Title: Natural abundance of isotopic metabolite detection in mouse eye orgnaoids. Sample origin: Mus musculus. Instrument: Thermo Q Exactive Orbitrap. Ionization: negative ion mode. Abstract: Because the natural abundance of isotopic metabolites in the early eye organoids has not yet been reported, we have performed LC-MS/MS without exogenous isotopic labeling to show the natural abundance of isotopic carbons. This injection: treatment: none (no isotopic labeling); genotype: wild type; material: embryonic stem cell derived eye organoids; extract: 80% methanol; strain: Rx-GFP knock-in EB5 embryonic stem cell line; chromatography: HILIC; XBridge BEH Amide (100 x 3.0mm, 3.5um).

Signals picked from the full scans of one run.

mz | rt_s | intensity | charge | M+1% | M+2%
157.006 | 204 | 1.0e5 | - | - | -
311.223 | 204 | 7.4e4 | - | - | -
545.067 | 204 | 7.4e4 | - | - | -
323.150 | 204 | 7.2e4 | - | - | -
113.024 | 204 | 7.2e4 | - | - | -
125.024 | 204 | 6.3e4 | - | - | -
531.148 | 204 | 6.0e4 | - | - | -
74.025 | 206 | 3.6e5 | - | - | -
146.025 | 206 | 3.3e5 | - | - | -
113.061 | 206 | 2.5e5 | - | - | -
169.123 | 206 | 2.4e5 | - | - | -
289.057 | 206 | 1.7e5 | - | - | -
99.007 | 206 | 1.3e5 | - | - | -
241.108 | 206 | 1.2e5 | - | - | -
209.082 | 206 | 1.1e5 | - | - | -
96.010 | 206 | 1.0e5 | - | - | -
139.076 | 206 | 9.5e4 | - | - | -
343.029 | 206 | 8.7e4 | - | - | -
167.071 | 206 | 7.0e4 | - | - | -
87.046 | 206 | 6.3e4 | - | - | -
113.048 | 206 | 6.0e4 | - | - | -
114.020 | 206 | 5.5e4 | - | - | -
228.118 | 206 | 4.4e4 | - | - | -
300.218 | 207 | 3.6e5 | - | - | -
293.176 | 207 | 3.6e5 | - | - | -
272.169 | 207 | 2.8e5 | - | - | -
316.739 | 207 | 2.5e5 | - | - | -
185.082 | 207 | 2.3e5 | - | - | -
529.137 | 207 | 2.0e5 | - | - | -
241.181 | 207 | 1.9e5 | - | - | -
157.087 | 207 | 1.4e5 | - | - | -
197.082 | 207 | 1.2e5 | - | - | -
122.025 | 207 | 1.1e5 | - | - | -
85.030 | 207 | 1.0e5 | - | - | -
289.165 | 207 | 9.9e4 | - | - | -
130.082 | 207 | 9.7e4 | - | - | -
303.145 | 207 | 8.1e4 | - | - | -
137.061 | 207 | 7.7e4 | - | - | -
184.134 | 207 | 6.8e4 | - | - | -
317.161 | 207 | 5.7e4 | - | - | -
